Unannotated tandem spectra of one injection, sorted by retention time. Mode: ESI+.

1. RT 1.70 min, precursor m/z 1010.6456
mz_array: [1010.6472, 518.3211, 544.3359, 519.3297, 496.3398, 520.3353, 522.3573, 762.9783, 520.3170, 459.2479, 485.2629, 497.3425, 950.5585, 104.1059, 498.3476, 502.3456, 534.2977, 546.3541, 560.3093, 545.3270, 533.3331, 776.4953]
intensity_array: [999, 336, 220, 87, 59, 41, 38, 37, 32, 26, 24, 20, 18, 14, 14, 13, 12, 11, 11, 11, 11, 9]

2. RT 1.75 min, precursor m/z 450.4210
mz_array: [433.1537, 88.1145, 432.3553, 377.0932, 433.3344, 351.2007, 433.1810, 433.2057, 414.3344, 343.1993, 296.3027, 223.0520, 415.3153, 95.0828, 85.0304, 215.1417, 89.0630, 59.0631]
intensity_array: [999, 475, 235, 185, 173, 89, 74, 74, 73, 66, 61, 53, 48, 46, 44, 35, 34, 27]

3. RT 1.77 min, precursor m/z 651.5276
mz_array: [651.5300, 59.0630, 349.2121, 591.3267, 104.1091, 184.0725, 522.3712]
intensity_array: [999, 129, 75, 60, 44, 25, 14]

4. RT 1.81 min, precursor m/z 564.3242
mz_array: [564.3207, 340.2567, 547.2643, 339.2493, 331.1488, 235.1509, 413.2054, 435.1615, 133.0679, 279.1239, 529.4279, 547.3018, 220.1286, 100.1157, 465.2275, 313.1379, 465.2144, 119.0893, 216.1848, 197.0740, 413.1858, 225.0616]
intensity_array: [999, 252, 250, 215, 210, 191, 179, 142, 118, 112, 109, 97, 97, 79, 77, 74, 64, 49, 35, 33, 30, 27]

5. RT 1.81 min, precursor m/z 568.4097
mz_array: [510.3567, 184.0743, 568.4077, 492.3449, 509.2587, 523.3545]
intensity_array: [999, 323, 199, 58, 52, 34]

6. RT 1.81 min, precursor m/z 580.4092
mz_array: [522.3560, 580.4075, 184.0738, 504.3433]
intensity_array: [999, 161, 105, 66]

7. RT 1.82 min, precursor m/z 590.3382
mz_array: [435.1711, 590.3365, 491.2336, 229.0039, 379.1080, 183.0411, 100.1138, 417.1493, 532.3413, 165.0312, 147.0166]
intensity_array: [999, 752, 314, 301, 112, 100, 52, 49, 47, 40, 26]

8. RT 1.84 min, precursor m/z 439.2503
mz_array: [319.1956, 439.2506, 379.2162, 135.0816, 320.1987, 207.1016, 159.1186, 263.1248]
intensity_array: [999, 308, 130, 33, 30, 28, 24, 23]

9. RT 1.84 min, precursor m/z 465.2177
mz_array: [235.1474, 331.1488, 220.1260, 237.1634, 259.0144, 465.2179, 223.1479, 119.0858, 281.1060, 213.0539, 197.0716, 409.1240, 131.0836, 299.1133, 167.0600, 113.0010, 429.3327, 149.0492, 249.1603, 207.1153, 205.1069, 165.0393]
intensity_array: [999, 474, 312, 239, 228, 209, 203, 114, 96, 95, 61, 57, 51, 49, 46, 40, 39, 34, 30, 29, 29, 28]

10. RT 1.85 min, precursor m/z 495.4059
mz_array: [495.4015, 477.3938, 441.3710, 459.3840, 229.0074, 431.3993, 435.1733, 393.3682, 439.1747, 435.1894, 357.2657, 335.2542, 317.2487, 460.3552, 438.1828, 431.3758, 165.1274, 279.1369, 135.1115, 453.1910, 436.2793, 434.2652]
intensity_array: [999, 560, 447, 372, 179, 147, 123, 105, 99, 99, 89, 87, 84, 76, 74, 74, 61, 59, 41, 25, 25, 25]

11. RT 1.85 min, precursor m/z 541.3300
mz_array: [541.3304, 219.1769, 505.4245, 504.3386, 483.3642, 523.4286, 104.1076, 506.4208, 163.1140, 457.1885, 524.4385, 321.2140, 511.7965, 481.1781, 393.1620, 195.1052, 339.2861, 281.2561, 487.3948, 483.3834, 203.1381, 317.2724]
intensity_array: [999, 223, 167, 141, 114, 86, 80, 79, 59, 54, 46, 45, 34, 33, 30, 28, 28, 25, 22, 22, 21, 18]

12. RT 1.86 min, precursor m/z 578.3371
mz_array: [578.3339, 457.2025, 88.1136, 435.1737, 518.2620, 520.3348, 104.1089, 561.2842, 560.3030, 533.2749, 517.1829, 119.0862, 449.1678, 393.0725, 192.9544, 321.2127, 235.1362, 123.1130, 393.0851, 118.9141, 229.0010, 183.0525]
intensity_array: [999, 292, 208, 174, 167, 88, 74, 65, 43, 42, 41, 40, 29, 27, 25, 24, 21, 20, 18, 15, 14, 12]

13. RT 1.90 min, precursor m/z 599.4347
mz_array: [319.1949, 599.4407, 526.2900, 512.3656, 364.1884, 539.3463, 219.1723, 581.4660, 59.0620, 104.1055, 470.2415, 470.2293, 554.2714, 184.0707, 337.1921, 179.1094]
intensity_array: [999, 965, 88, 80, 65, 56, 50, 47, 46, 42, 42, 35, 30, 26, 24, 22]

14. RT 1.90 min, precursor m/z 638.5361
mz_array: [638.5307, 184.0737, 575.4661, 578.3115, 593.4862, 435.3609, 636.3980, 279.2270, 557.4575, 496.3402, 544.3454, 585.5026, 575.4846, 539.4380, 457.1909, 578.3306, 104.1108, 465.1822, 548.2997, 533.3491, 510.3232, 491.3719]
intensity_array: [999, 360, 239, 78, 70, 68, 64, 57, 47, 40, 38, 35, 35, 34, 31, 26, 26, 23, 17, 17, 16, 16]

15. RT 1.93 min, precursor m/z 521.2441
mz_array: [465.1808, 504.2655, 259.0147, 213.0528, 448.1929, 401.2026, 521.2508, 503.4220, 314.1236, 195.0432, 447.1859, 112.9993, 467.3960, 503.3195, 313.1256, 409.1151, 165.0314, 473.2654, 503.3979, 229.0074, 147.0193, 465.1448]
intensity_array: [999, 514, 407, 239, 155, 150, 126, 86, 82, 73, 71, 70, 65, 62, 58, 53, 52, 51, 47, 44, 43, 33]

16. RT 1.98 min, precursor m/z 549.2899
mz_array: [532.2789, 119.0861, 120.0895, 398.2053, 133.0655, 263.1285, 264.1325, 412.1828, 489.2208, 377.0926, 184.0737, 397.2037, 433.1532, 134.0687]
intensity_array: [999, 253, 93, 74, 53, 51, 47, 44, 40, 38, 34, 31, 26, 20]

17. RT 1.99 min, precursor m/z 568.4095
mz_array: [510.3563, 568.4070, 184.0732, 492.3441]
intensity_array: [999, 168, 115, 65]

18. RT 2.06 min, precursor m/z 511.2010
mz_array: [511.2003, 455.1364, 184.0728, 493.3434, 185.0773, 104.1076, 492.3385, 328.2929, 105.1100, 258.1071]
intensity_array: [999, 684, 523, 362, 154, 106, 75, 49, 38, 26]

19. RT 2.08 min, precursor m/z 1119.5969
mz_array: [589.3271, 631.3823, 630.3773, 1119.5963]
intensity_array: [999, 220, 118, 69]

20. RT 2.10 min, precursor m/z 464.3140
mz_array: [464.3117, 292.3004, 171.1401, 446.3009, 310.3101, 390.2837, 447.3499, 88.1154, 404.1705, 173.0097, 224.0688, 223.0695]
intensity_array: [999, 217, 195, 181, 132, 95, 85, 55, 43, 21, 16, 8]

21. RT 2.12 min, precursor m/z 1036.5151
mz_array: [531.2755, 548.3013, 1036.5103, 397.2027, 119.0864, 411.1820, 307.1169]
intensity_array: [999, 402, 300, 66, 43, 32, 21]

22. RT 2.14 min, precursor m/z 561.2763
mz_array: [451.1658, 449.1878, 561.2841, 244.9949, 117.0049, 501.2788, 417.1447, 417.1772, 147.0208, 181.0293, 451.1935, 395.1080, 59.0621, 501.1397, 395.0940, 361.1028]
intensity_array: [999, 503, 417, 172, 104, 92, 84, 84, 66, 61, 58, 54, 53, 31, 27, 26]

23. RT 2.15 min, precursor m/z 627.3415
mz_array: [627.3428, 97.0773, 610.2578, 569.2386, 554.2170, 586.2875, 610.2919, 139.1247, 569.2200, 567.2600, 610.2272, 104.1109, 343.3055, 591.4007, 567.4062, 119.0920, 139.1169, 331.1628, 301.2076, 554.1541]
intensity_array: [999, 539, 213, 156, 130, 129, 118, 54, 53, 53, 48, 47, 41, 40, 39, 24, 22, 20, 19, 13]

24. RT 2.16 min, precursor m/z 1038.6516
mz_array: [508.3771, 532.2767, 533.2812, 1038.6362, 531.2711, 549.3054, 550.3033, 548.2949, 546.3477, 506.3630, 978.4669, 530.3627, 119.0865, 554.2523]
intensity_array: [999, 399, 361, 326, 193, 169, 113, 96, 80, 37, 30, 24, 22, 21]

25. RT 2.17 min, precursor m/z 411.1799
mz_array: [310.1708, 411.1823, 351.1980, 133.0658, 308.1638, 308.1531]
intensity_array: [999, 400, 344, 146, 84, 28]

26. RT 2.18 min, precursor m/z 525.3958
mz_array: [184.0740, 185.0770, 507.3658, 124.9999, 86.0979]
intensity_array: [999, 316, 79, 46, 20]

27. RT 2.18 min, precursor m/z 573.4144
mz_array: [573.4176, 453.1829, 513.3245, 532.1689, 555.4355, 513.2123, 513.2376, 453.3141, 256.9635, 495.3367, 541.4037, 471.2128]
intensity_array: [999, 449, 177, 112, 44, 41, 35, 20, 14, 13, 11, 10]

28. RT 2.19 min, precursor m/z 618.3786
mz_array: [618.3781, 88.1132, 531.2707, 559.1660, 263.1313, 558.3624, 558.4589, 531.2884, 498.1426, 558.4355, 119.0841, 338.2381, 88.0756, 500.1529, 340.2564, 397.2093, 559.2977]
intensity_array: [999, 211, 21, 20, 14, 11, 10, 10, 10, 10, 10, 9, 8, 6, 6, 5, 5]

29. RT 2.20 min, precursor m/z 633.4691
mz_array: [573.4160, 377.2022, 355.2799, 103.0866, 616.1742, 101.1089, 534.2884, 631.4273, 548.3522, 453.1842]
intensity_array: [999, 54, 44, 36, 35, 32, 28, 23, 23, 20]

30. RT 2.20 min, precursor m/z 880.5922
mz_array: [531.2721, 820.5688, 548.3047, 546.3583, 350.3268, 554.2630, 546.3357, 624.3386, 760.5266, 623.3563, 623.1776, 818.5651, 862.5262, 820.3459, 562.3092, 555.2834, 548.3698, 547.3599, 820.5013, 760.4634, 760.4943, 151.0971]
intensity_array: [999, 952, 875, 359, 282, 254, 215, 194, 191, 162, 151, 148, 114, 111, 82, 81, 81, 81, 74, 72, 72, 69]

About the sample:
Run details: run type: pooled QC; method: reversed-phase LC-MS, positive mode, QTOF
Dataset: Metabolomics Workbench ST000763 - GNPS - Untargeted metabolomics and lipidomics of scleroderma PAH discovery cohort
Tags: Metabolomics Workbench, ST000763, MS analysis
